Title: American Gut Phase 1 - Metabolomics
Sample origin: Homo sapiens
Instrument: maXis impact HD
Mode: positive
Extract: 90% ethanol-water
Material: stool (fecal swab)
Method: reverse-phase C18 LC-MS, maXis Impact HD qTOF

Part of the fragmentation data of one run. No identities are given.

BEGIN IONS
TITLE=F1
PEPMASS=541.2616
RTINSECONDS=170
133.085 1
143.081 1
177.102 1
179.974 1
188.105 1
210.940 1
263.142 1
292.949 1
345.148 1
353.093 1
353.141 1
503.227 1
539.283 1
541.262 100
END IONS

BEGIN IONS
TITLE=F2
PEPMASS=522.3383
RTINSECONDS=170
89.060 42
133.086 45
134.089 3
177.112 22
221.138 7
265.165 4
271.130 3
309.190 3
459.280 3
503.306 100
504.309 23
505.311 5
520.333 92
522.337 5
END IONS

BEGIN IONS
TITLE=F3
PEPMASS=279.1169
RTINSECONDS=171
86.097 32
89.063 29
120.079 24
138.033 47
147.037 92
160.048 63
176.984 17
179.002 25
182.061 77
204.069 33
205.016 76
226.086 32
249.040 34
279.116 100
END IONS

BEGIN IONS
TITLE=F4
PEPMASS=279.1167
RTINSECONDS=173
139.051 69
146.043 25
147.041 41
160.047 47
177.062 26
181.066 46
183.082 38
189.049 26
205.011 24
207.055 23
227.105 39
249.046 41
249.120 31
279.118 100
END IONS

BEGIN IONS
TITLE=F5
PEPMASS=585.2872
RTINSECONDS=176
525.290 15
526.292 2
583.295 100
585.289 67
END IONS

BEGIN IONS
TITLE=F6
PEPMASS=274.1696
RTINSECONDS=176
80.055 7
89.060 53
90.069 13
102.068 36
111.073 12
120.082 7
124.081 31
133.087 100
146.091 10
164.110 6
177.111 49
178.094 6
221.134 7
274.167 13
END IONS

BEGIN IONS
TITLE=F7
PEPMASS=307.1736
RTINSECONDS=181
89.060 97
133.087 53
144.077 100
164.069 15
166.090 54
177.113 29
188.105 44
210.110 11
219.079 22
221.140 19
254.143 14
283.182 13
291.169 11
307.170 22
END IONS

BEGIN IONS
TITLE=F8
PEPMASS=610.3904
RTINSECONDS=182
87.044 2
89.060 22
131.072 2
133.086 25
134.089 2
177.112 10
221.138 3
265.164 2
309.189 2
591.359 44
592.362 14
593.366 2
608.385 100
610.390 6
END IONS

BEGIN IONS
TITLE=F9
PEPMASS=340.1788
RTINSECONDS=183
89.059 2
133.085 1
144.077 1
161.065 1
166.090 1
167.095 1
177.109 1
178.118 1
210.122 1
221.137 1
337.667 1
338.173 5
338.673 1
340.179 100
END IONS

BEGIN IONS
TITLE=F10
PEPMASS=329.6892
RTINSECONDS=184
89.060 100
90.065 6
133.085 58
134.088 7
144.077 63
166.090 53
175.095 6
177.113 23
188.102 33
199.096 6
210.117 10
221.138 18
265.168 6
283.172 6
END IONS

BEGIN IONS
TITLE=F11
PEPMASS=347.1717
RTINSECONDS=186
80.054 46
89.060 100
124.099 20
133.088 44
155.102 23
177.112 23
181.136 22
199.127 37
209.111 23
243.920 25
249.034 21
250.113 20
340.197 23
345.150 21
END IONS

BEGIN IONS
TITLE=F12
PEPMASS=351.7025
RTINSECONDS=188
89.060 100
90.063 8
133.085 56
134.088 5
144.077 50
166.089 46
175.095 5
177.112 26
178.117 6
188.104 27
210.117 12
221.137 11
232.129 5
283.179 5
END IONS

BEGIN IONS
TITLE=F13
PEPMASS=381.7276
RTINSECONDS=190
89.060 100
133.086 72
144.077 29
166.091 55
177.112 46
188.104 31
210.119 28
221.138 18
232.130 16
254.146 9
276.158 12
362.725 13
373.215 83
373.720 19
END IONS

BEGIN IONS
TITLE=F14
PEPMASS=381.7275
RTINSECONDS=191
89.060 100
133.086 88
144.077 64
166.090 54
177.114 48
188.103 59
210.115 33
221.138 12
232.132 22
233.073 13
362.224 13
362.729 15
373.213 47
373.716 20
END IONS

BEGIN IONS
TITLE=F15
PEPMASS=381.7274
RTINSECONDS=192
87.046 11
89.060 100
133.086 72
144.077 38
166.090 36
177.113 44
188.103 47
210.116 27
232.130 21
276.157 10
362.219 12
362.729 10
373.214 35
373.715 14
END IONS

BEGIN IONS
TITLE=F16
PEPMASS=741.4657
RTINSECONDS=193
87.046 15
89.059 64
131.072 10
133.086 100
134.087 6
175.098 9
177.113 26
221.117 5
327.206 5
723.440 52
724.446 15
725.439 10
738.428 5
741.463 95
END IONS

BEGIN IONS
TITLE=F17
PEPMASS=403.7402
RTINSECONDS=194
89.060 100
133.086 93
144.078 40
166.091 59
177.113 35
188.105 43
199.126 14
210.117 25
221.139 15
232.132 19
254.142 20
384.237 13
395.228 35
395.731 24
END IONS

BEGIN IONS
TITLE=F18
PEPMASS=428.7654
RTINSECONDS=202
80.055 8
87.045 13
89.060 100
102.068 21
124.082 9
131.068 9
133.085 93
155.101 40
168.109 7
177.112 80
199.125 18
221.137 19
283.169 6
309.191 6
END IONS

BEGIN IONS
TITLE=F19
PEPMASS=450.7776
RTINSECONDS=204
80.054 23
87.043 6
89.060 81
102.068 10
117.091 6
124.081 18
133.087 100
134.089 10
146.094 8
155.099 31
177.113 70
199.125 25
221.139 27
243.154 7
END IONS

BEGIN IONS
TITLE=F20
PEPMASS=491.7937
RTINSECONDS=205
89.059 98
133.086 100
144.079 35
166.091 47
177.112 35
188.103 40
210.115 29
221.137 29
232.130 30
254.141 27
475.221 13
483.281 77
483.782 41
491.791 18
END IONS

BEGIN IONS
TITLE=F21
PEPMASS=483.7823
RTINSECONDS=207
89.059 100
90.064 9
133.085 87
134.089 13
144.079 17
166.092 23
177.112 43
210.117 15
221.138 45
232.131 16
243.152 10
265.165 9
472.788 12
481.263 8
END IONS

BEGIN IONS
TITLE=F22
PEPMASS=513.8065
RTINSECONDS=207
89.060 100
133.085 85
166.089 39
177.112 64
188.104 25
210.117 48
232.131 21
254.140 49
494.296 27
502.813 34
503.312 22
505.296 59
505.796 45
513.804 53
END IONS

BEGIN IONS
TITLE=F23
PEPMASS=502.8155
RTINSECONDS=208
87.045 9
89.060 81
133.086 100
144.079 12
155.099 10
166.090 18
177.112 61
188.103 16
199.124 11
210.118 14
221.140 20
243.152 15
254.142 10
501.259 36
END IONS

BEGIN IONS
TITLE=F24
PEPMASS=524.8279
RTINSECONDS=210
89.060 100
133.085 99
134.090 12
144.078 31
166.089 12
175.097 12
177.112 40
188.100 15
199.125 18
221.138 52
232.128 12
243.152 19
265.162 12
523.275 60
END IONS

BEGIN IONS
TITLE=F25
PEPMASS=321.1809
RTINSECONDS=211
83.085 10
108.081 17
126.092 25
136.075 29
150.091 49
168.102 100
178.086 58
196.097 54
261.162 11
275.175 22
293.186 43
303.170 86
304.172 22
321.183 82
END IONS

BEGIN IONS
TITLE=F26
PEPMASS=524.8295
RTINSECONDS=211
87.046 13
89.060 97
133.085 100
144.077 25
155.099 14
166.089 22
177.112 48
188.107 17
199.127 22
221.136 18
243.152 26
276.157 12
523.272 50
524.829 12
END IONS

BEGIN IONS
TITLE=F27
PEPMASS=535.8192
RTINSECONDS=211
89.061 70
133.086 100
166.091 22
177.111 48
178.111 12
188.102 16
221.142 13
232.130 19
516.313 20
524.827 25
527.310 56
527.809 29
528.809 13
535.819 43
END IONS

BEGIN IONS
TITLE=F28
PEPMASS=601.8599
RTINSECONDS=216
89.059 68
133.086 58
144.077 16
177.113 30
221.140 21
232.131 14
298.168 14
590.873 22
591.372 28
593.348 33
593.856 24
594.343 20
599.386 34
601.856 100
END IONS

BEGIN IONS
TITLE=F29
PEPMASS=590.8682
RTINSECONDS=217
87.045 15
89.059 92
124.082 14
131.070 13
133.086 100
146.092 13
166.090 13
177.113 55
210.117 14
221.144 17
232.130 13
254.148 11
265.163 14
589.316 49
END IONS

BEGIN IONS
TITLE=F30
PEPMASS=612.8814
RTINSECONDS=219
89.060 20
133.086 35
177.111 22
285.161 16
301.153 20
329.150 11
343.163 29
344.172 44
345.176 9
468.248 84
469.255 27
593.336 61
594.341 22
611.341 100
END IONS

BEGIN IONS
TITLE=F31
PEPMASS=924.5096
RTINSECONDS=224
323.162 100
324.165 19
325.173 3
341.173 19
342.176 7
343.174 1
623.335 54
624.339 22
625.344 4
626.358 1
922.005 3
END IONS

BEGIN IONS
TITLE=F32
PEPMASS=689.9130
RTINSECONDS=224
89.061 45
133.087 48
134.098 12
144.077 15
175.096 12
221.137 15
232.127 13
276.159 13
678.917 24
681.899 17
682.405 12
687.428 41
687.935 27
689.916 100
END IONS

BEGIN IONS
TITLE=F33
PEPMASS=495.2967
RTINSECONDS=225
89.061 2
166.096 1
301.182 2
368.328 1
380.297 1
396.326 50
396.378 1
397.330 17
398.332 3
414.263 1
414.337 100
415.342 26
416.342 8
495.296 21
END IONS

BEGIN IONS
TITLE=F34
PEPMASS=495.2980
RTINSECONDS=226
89.061 2
133.085 5
144.075 2
166.091 3
177.113 2
188.103 3
232.129 2
396.326 59
397.328 17
398.327 2
414.337 100
415.340 27
416.345 4
495.298 22
END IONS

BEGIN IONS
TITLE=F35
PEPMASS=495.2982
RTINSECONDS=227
89.060 11
133.086 14
166.089 12
188.101 7
254.142 6
396.326 70
397.331 25
414.335 100
415.339 37
416.342 5
461.255 7
479.264 7
480.271 5
495.296 29
END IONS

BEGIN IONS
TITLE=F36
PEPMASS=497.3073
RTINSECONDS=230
89.059 100
124.081 34
133.085 75
144.077 19
166.091 23
177.113 48
188.102 22
210.114 22
215.127 88
221.138 22
414.340 32
416.355 43
417.360 20
479.274 19
END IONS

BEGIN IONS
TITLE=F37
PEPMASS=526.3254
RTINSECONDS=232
87.046 14
89.060 100
102.069 39
103.041 13
133.087 89
144.078 34
166.089 23
177.112 79
188.103 24
199.125 22
215.130 24
221.139 36
232.132 24
287.173 15
END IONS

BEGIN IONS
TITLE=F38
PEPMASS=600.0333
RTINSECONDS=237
89.059 82
124.080 29
133.086 100
144.078 20
155.101 23
161.095 19
177.114 45
199.126 19
210.117 21
215.129 31
221.138 56
222.144 18
232.133 28
597.358 19
END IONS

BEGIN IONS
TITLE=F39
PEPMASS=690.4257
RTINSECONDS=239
87.040 7
131.072 5
177.112 11
203.132 5
215.126 65
216.131 10
259.151 9
303.177 8
347.205 10
391.226 9
465.145 5
655.405 5
675.280 5
690.431 100
END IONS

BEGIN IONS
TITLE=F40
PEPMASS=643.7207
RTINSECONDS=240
87.043 23
89.060 62
133.087 100
155.101 27
166.093 27
177.111 41
199.126 18
215.128 26
221.139 39
283.169 14
292.843 17
518.250 15
638.046 16
642.063 20
END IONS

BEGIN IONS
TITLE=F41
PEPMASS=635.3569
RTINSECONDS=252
124.081 10
126.147 7
133.084 21
144.074 7
146.096 9
177.111 20
195.091 7
199.134 11
210.117 10
212.139 8
221.142 16
239.138 7
417.139 7
635.362 100
END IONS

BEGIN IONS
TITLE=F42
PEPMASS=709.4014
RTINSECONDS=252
141.066 16
177.113 23
212.119 14
230.143 18
280.170 19
289.150 13
313.113 18
379.173 12
379.208 13
593.327 20
626.217 13
629.256 13
678.339 15
709.399 100
END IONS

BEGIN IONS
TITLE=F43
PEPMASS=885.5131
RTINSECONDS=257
251.116 6
272.034 6
273.164 7
343.162 20
381.203 9
399.184 7
402.863 6
508.244 8
510.257 6
633.325 6
635.354 27
760.426 16
883.491 15
885.511 100
END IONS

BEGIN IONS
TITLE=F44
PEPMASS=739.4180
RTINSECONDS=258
120.090 5
219.111 4
253.197 5
344.886 5
353.199 5
360.225 10
381.205 100
382.209 33
382.263 5
433.188 7
508.318 5
717.652 5
724.366 7
739.420 11
END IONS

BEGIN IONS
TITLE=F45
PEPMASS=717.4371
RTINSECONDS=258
133.086 9
199.132 12
223.153 7
233.158 6
255.171 9
268.192 6
295.203 10
298.135 7
313.212 17
341.211 21
359.223 100
360.228 15
361.230 9
444.262 7
END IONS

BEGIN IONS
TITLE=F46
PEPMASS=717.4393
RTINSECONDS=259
128.076 9
133.087 15
177.115 9
205.121 15
251.148 9
267.175 13
296.206 10
313.222 26
341.210 21
359.223 100
360.224 41
433.173 10
464.836 10
549.347 9
END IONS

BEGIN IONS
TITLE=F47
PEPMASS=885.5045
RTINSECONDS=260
222.145 8
506.724 6
525.324 8
549.119 7
635.344 15
636.383 7
637.346 9
640.408 8
740.011 6
747.704 6
760.429 16
761.417 17
806.796 6
885.513 100
END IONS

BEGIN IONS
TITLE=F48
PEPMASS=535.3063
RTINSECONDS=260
89.063 14
133.084 18
171.067 10
177.114 11
232.131 10
279.143 10
433.193 9
481.271 9
513.030 11
517.214 9
532.280 9
533.253 14
533.287 10
535.312 100
END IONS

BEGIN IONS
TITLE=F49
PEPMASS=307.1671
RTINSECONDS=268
96.091 4
122.102 5
147.117 5
161.022 6
162.110 5
189.054 5
193.054 5
200.155 5
232.998 7
291.096 6
305.156 20
307.169 100
END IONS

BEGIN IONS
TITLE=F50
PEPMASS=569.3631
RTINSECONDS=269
89.060 5
121.063 19
123.974 5
133.087 12
144.082 5
147.079 6
147.117 5
151.110 25
165.128 7
243.145 5
285.186 100
286.186 25
287.875 5
353.216 5
END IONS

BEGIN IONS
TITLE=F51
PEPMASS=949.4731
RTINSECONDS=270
129.051 13
261.147 11
293.119 10
297.101 23
447.149 100
448.154 20
497.167 10
512.152 10
519.753 11
670.081 10
714.323 9
735.247 9
785.319 10
949.475 35
END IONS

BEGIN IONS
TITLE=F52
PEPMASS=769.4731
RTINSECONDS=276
135.082 12
147.079 15
173.136 13
201.156 11
210.138 11
253.163 13
291.176 14
331.207 11
349.220 28
367.229 66
368.230 80
385.238 100
386.236 23
387.212 11
END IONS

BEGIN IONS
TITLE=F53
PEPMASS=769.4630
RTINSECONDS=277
97.098 13
98.854 13
173.098 17
207.135 16
293.192 13
347.198 14
349.207 31
367.226 100
368.224 20
369.229 15
383.112 14
385.242 35
386.242 20
387.243 15
END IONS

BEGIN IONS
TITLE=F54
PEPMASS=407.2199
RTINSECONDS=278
86.098 6
107.050 6
135.116 9
199.135 7
201.084 10
205.120 8
217.143 7
256.161 7
326.795 7
341.236 8
389.267 12
401.196 12
405.203 16
407.219 100
END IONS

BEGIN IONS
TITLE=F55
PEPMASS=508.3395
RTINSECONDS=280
175.077 11
177.113 12
187.137 11
233.153 11
234.990 12
309.137 11
387.170 12
406.128 11
411.339 15
441.198 13
459.222 11
463.170 12
505.254 14
508.345 100
END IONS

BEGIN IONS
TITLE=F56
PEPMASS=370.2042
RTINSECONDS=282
83.083 10
132.011 25
133.100 16
139.072 10
148.080 17
149.130 11
185.947 11
213.132 12
235.170 11
268.106 12
308.198 10
324.199 15
339.001 12
370.207 100
END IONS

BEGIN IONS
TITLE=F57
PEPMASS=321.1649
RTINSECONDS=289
81.066 7
97.991 8
122.105 7
123.116 9
139.075 10
147.114 8
157.099 8
171.139 14
187.053 9
195.003 8
224.106 9
259.174 12
261.146 18
321.167 100
END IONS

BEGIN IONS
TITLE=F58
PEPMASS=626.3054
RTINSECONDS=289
180.099 3
229.922 4
289.944 4
345.179 4
394.975 3
470.267 8
541.008 7
559.017 4
595.348 12
596.352 5
622.030 5
622.968 4
623.032 100
624.036 27
END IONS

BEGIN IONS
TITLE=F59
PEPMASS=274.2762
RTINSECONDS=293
95.083 7
107.071 10
137.135 14
159.078 7
169.037 9
226.156 11
229.105 6
231.109 5
256.255 10
259.175 8
265.062 9
274.274 100
END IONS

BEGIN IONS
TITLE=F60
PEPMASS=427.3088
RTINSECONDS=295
107.085 2
133.096 2
143.036 2
171.138 100
172.141 11
173.142 2
192.184 2
245.120 2
281.168 2
355.152 2
383.282 2
409.280 14
410.274 2
427.307 2
END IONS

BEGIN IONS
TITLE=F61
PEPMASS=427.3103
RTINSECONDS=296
89.064 2
133.088 2
171.138 100
172.142 10
173.142 3
178.790 3
213.154 2
225.002 2
344.133 2
353.256 2
386.127 2
409.162 1
409.277 15
410.290 4
END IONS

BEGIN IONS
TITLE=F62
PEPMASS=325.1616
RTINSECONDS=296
83.011 9
85.064 6
98.985 24
117.999 9
197.144 9
202.859 6
250.996 7
265.141 18
274.871 6
302.695 10
303.053 7
312.051 8
323.183 16
325.166 100
END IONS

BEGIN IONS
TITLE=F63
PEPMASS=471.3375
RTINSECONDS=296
89.059 4
133.087 4
143.036 2
147.116 2
171.138 100
172.141 12
303.206 2
447.169 1
453.304 15
454.302 3
455.315 1
468.222 1
469.200 5
471.335 5
END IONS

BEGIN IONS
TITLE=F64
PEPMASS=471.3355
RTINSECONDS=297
89.062 5
133.087 5
171.138 100
172.141 16
173.151 2
215.165 3
225.008 2
293.218 2
409.214 2
453.306 23
454.306 10
455.306 2
469.210 6
471.338 4
END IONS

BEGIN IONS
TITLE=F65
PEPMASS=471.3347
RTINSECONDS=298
89.060 2
127.109 2
131.068 1
133.088 4
171.138 100
172.141 9
227.171 1
327.194 2
409.180 2
453.308 21
454.314 4
469.199 3
469.243 3
471.330 3
END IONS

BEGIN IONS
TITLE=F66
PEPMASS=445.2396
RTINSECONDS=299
95.087 8
149.090 10
163.150 14
225.014 9
279.744 9
360.152 8
387.239 8
394.309 11
400.180 9
410.306 9
412.289 9
428.687 10
429.304 18
445.243 100
END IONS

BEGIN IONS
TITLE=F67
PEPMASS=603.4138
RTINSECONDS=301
81.068 1
89.060 7
133.086 7
171.138 100
172.142 10
175.135 3
177.110 3
303.217 2
463.250 3
497.296 1
585.382 16
586.393 9
601.420 2
603.418 21
END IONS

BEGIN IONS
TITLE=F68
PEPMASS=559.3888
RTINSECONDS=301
89.060 7
133.088 6
155.011 2
171.138 100
172.143 10
173.143 2
177.112 3
215.162 2
265.164 2
299.260 15
541.362 20
542.358 4
557.278 2
559.395 12
END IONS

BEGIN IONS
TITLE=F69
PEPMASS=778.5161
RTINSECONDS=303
89.061 7
171.139 100
172.142 10
172.164 6
353.141 6
363.199 7
371.110 7
603.254 6
632.688 6
671.374 7
695.372 7
761.486 10
762.437 8
778.520 90
END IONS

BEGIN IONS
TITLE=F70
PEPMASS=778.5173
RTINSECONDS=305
133.086 13
137.059 6
171.139 100
172.148 14
177.114 9
188.129 8
199.155 6
215.170 6
309.269 7
644.817 7
721.328 7
744.924 6
761.485 11
778.507 73
END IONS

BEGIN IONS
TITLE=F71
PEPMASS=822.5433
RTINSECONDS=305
83.084 12
89.060 22
133.084 22
147.099 13
171.139 100
215.164 11
233.065 13
264.182 13
265.163 12
455.923 11
509.176 24
581.272 15
805.525 12
822.547 81
END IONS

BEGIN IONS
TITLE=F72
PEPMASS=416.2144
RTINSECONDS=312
81.067 3
119.086 100
120.089 21
133.068 3
135.082 17
147.068 8
268.198 3
281.132 4
283.133 3
325.256 3
341.192 3
356.133 3
399.331 3
409.145 4
END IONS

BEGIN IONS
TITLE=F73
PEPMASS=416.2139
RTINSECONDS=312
105.070 3
107.085 3
119.086 100
120.091 8
129.055 4
135.079 15
147.067 5
161.128 3
234.140 3
283.212 3
319.101 3
391.153 4
392.147 3
396.311 3
END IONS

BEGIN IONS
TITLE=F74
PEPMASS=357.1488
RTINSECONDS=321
123.116 7
127.079 7
135.117 17
163.146 12
195.142 10
211.147 8
239.048 9
243.173 9
247.170 12
305.857 7
316.193 9
331.198 8
332.194 9
357.146 100
END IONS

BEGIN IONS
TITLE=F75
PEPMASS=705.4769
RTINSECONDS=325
135.114 7
175.151 8
195.140 11
221.159 6
241.194 10
275.206 6
319.242 6
337.252 6
339.272 7
357.277 100
358.282 32
371.162 8
375.291 15
702.419 7
END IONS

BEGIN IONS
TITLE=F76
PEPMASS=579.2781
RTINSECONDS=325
117.068 10
119.082 17
147.119 16
189.055 15
199.147 15
279.171 17
459.243 18
460.254 11
461.250 12
501.291 11
519.256 22
521.212 11
577.250 15
579.282 100
END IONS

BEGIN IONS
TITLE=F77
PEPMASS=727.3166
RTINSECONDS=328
133.085 13
285.183 11
286.183 10
368.735 9
415.292 12
545.270 11
547.238 8
547.279 11
605.282 11
666.334 9
667.284 19
668.298 20
725.331 35
727.322 100
END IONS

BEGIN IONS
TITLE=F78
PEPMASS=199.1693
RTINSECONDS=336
79.055 3
115.954 3
158.151 7
163.025 7
163.144 6
181.078 5
199.171 100
END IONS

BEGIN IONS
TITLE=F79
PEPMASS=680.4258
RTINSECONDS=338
117.068 1
133.085 1
169.196 1
199.169 1
300.155 1
507.282 1
677.484 2
678.911 1
680.429 100
END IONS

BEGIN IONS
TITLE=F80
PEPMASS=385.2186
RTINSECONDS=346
104.062 3
142.041 2
147.079 2
195.940 3
207.948 2
277.254 2
295.016 2
316.105 3
340.173 3
342.215 6
347.260 4
357.188 2
383.154 3
385.219 100
END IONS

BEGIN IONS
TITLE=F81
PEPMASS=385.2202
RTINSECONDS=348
86.062 3
89.061 3
109.062 3
117.086 3
173.135 3
186.028 3
205.171 5
211.068 3
300.170 4
342.210 5
357.197 4
362.026 5
383.245 3
385.220 100
END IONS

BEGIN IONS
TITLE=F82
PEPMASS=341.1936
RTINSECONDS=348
77.038 4
85.100 4
97.065 9
104.977 5
107.084 5
114.058 11
135.118 4
139.108 6
185.029 11
200.033 5
203.178 6
213.059 8
339.280 11
341.193 100
END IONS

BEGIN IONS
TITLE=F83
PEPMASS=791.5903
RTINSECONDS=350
131.073 86
233.171 58
313.269 67
349.235 57
377.086 53
387.207 52
437.236 71
549.321 57
693.476 100
701.086 49
719.412 48
773.569 65
789.045 65
789.449 63
END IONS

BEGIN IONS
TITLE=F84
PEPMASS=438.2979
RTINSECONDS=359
121.099 13
155.009 10
177.165 32
266.283 66
267.285 9
283.175 9
284.297 14
379.205 22
380.221 11
395.258 26
413.261 7
420.279 8
423.328 7
438.294 100
END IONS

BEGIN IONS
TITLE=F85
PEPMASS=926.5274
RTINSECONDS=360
260.160 68
324.228 39
343.143 44
359.230 36
371.139 100
484.222 97
597.305 45
627.318 40
739.385 42
825.556 93
826.552 54
867.405 40
881.509 41
923.426 39
END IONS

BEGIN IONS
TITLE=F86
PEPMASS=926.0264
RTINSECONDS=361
171.115 40
211.146 50
260.160 39
274.086 80
359.230 59
371.137 100
395.284 38
484.218 79
485.221 41
597.306 42
825.561 66
865.420 43
881.499 68
921.997 46
END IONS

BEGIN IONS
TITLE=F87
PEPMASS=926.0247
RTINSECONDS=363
133.085 75
260.160 100
371.134 55
453.287 59
484.228 80
668.359 52
739.384 49
746.946 78
747.350 53
867.401 67
901.898 55
922.010 82
923.033 82
923.521 50
END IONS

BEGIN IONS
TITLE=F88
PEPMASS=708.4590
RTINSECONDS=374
89.060 8
133.086 8
177.111 5
221.140 4
243.153 2
247.206 3
265.164 2
291.231 3
507.276 2
705.424 40
705.926 32
706.424 14
706.922 4
708.459 100
END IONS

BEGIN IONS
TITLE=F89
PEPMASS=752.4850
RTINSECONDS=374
89.060 5
133.085 6
177.112 5
221.137 3
227.200 2
228.203 2
247.207 3
291.233 2
551.305 3
749.448 29
749.951 28
750.452 13
750.954 6
752.485 100
END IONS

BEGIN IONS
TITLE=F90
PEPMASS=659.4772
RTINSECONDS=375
89.060 8
133.086 10
177.112 5
221.136 2
227.201 100
228.204 17
229.205 1
291.233 1
359.278 1
463.250 2
641.447 11
642.452 4
659.477 18
END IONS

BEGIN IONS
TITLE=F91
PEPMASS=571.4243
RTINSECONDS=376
89.060 4
133.086 6
177.111 3
221.139 1
227.201 100
228.204 15
229.207 2
553.394 14
554.397 4
571.425 8
END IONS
